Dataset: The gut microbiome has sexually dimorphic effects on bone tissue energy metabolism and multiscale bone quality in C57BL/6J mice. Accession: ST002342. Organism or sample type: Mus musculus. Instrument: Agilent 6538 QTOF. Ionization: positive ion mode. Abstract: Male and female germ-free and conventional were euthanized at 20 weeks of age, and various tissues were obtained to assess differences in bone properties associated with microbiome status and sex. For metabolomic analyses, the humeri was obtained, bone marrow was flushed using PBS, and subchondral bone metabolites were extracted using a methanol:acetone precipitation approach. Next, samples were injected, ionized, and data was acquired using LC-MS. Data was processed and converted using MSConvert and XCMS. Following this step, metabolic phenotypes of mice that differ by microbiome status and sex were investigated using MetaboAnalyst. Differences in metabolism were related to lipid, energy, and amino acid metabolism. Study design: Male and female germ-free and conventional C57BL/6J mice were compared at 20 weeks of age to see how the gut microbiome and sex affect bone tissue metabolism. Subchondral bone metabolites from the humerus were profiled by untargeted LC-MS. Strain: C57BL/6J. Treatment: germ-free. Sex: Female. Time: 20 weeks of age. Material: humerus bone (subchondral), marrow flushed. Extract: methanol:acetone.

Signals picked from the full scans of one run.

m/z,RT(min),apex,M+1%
138.097,2.68,9.0e4,-
371.219,2.68,2.8e4,-
409.178,2.71,2.3e5,16
388.249,2.71,6.6e4,19
416.278,2.71,1.7e4,-
250.196,2.71,1.5e4,-
172.130,2.71,1.5e4,-
162.109,2.71,1.1e4,-
380.008,2.71,1.0e4,-
202.987,2.73,5.0e4,-
104.229,2.73,1.0e4,-
104.236,2.73,9.4e3,-
192.121,2.73,9.0e3,-
119.032,2.73,8.8e3,-
181.007,2.75,9.6e4,-
116.106,2.75,5.1e4,-
228.050,2.75,1.2e4,-
205.063,2.77,9.9e5,6
291.062,2.80,3.1e4,-
437.190,2.80,2.6e4,30
174.221,2.80,1.1e4,-
114.088,2.80,8.8e3,-
137.041,2.82,1.9e5,8
432.274,2.82,8.1e4,20
159.025,2.82,4.6e4,-
313.048,2.82,2.3e4,-
152.115,2.82,1.4e4,-
140.103,2.82,1.2e4,-
110.031,2.82,1.2e4,-
583.285,2.82,1.1e4,-
157.140,2.82,9.2e3,-
291.139,2.84,3.3e5,-
125.087,2.84,6.7e4,-
522.300,2.84,5.0e4,-
292.137,2.84,4.2e4,19
530.287,2.84,2.5e4,63
519.823,2.84,1.7e4,69
312.021,2.84,1.2e4,-
1021.617,2.84,1.1e4,-
196.982,2.84,1.1e4,-
139.100,2.84,9.2e3,-
218.962,2.84,9.1e3,-
116.102,2.86,5.6e4,-
415.250,2.86,1.9e4,-
192.251,2.86,1.1e4,-
460.307,2.89,2.7e4,-
437.227,2.91,1.0e6,20
124.082,2.91,8.3e5,-
453.201,2.91,3.9e5,20
319.132,2.91,3.3e4,-
138.101,2.93,9.6e4,10
118.120,2.93,2.6e4,-
307.108,2.93,9.4e3,-
194.161,2.96,1.4e4,-
166.128,2.98,1.0e4,-
320.090,2.98,8.9e3,-
244.072,3.00,1.8e4,-
551.322,3.00,1.0e4,-
313.116,3.00,8.4e3,-
371.159,3.02,1.1e4,-
363.155,3.05,5.4e4,-
476.299,3.05,4.5e4,-
483.262,3.05,3.5e4,-
500.788,3.05,1.3e4,-
357.143,3.05,1.1e4,-
364.164,3.05,8.4e3,-
544.313,3.07,3.6e4,59
552.302,3.07,2.2e4,-
266.068,3.07,1.3e4,-
541.841,3.09,8.5e3,-
226.152,3.09,8.4e3,-
481.253,3.14,8.4e5,20
497.230,3.14,4.2e5,22
504.328,3.14,1.9e4,30
549.241,3.14,1.2e4,-
477.302,3.14,1.1e4,-
120.101,3.23,3.1e4,-
104.229,3.23,9.8e3,-
227.048,3.25,1.6e5,-
134.093,3.25,1.6e4,-
104.257,3.25,8.8e3,-
530.791,3.25,8.2e3,-
103.952,3.27,1.4e5,-
407.182,3.27,4.5e4,19
363.016,3.27,2.6e4,-
431.002,3.27,9.8e3,-
104.236,3.32,9.4e3,-
498.992,3.32,9.1e3,-
295.033,3.34,2.8e4,-
221.035,3.34,1.3e4,-
525.285,3.36,5.2e5,-
526.282,3.36,1.3e5,22
542.254,3.36,8.9e4,51
593.272,3.36,1.6e4,-
423.154,3.36,1.2e4,-
541.259,3.39,3.8e5,-
520.323,3.39,2.2e4,-
548.353,3.39,1.4e4,-
243.019,3.43,1.8e4,-
574.315,3.43,1.7e4,73
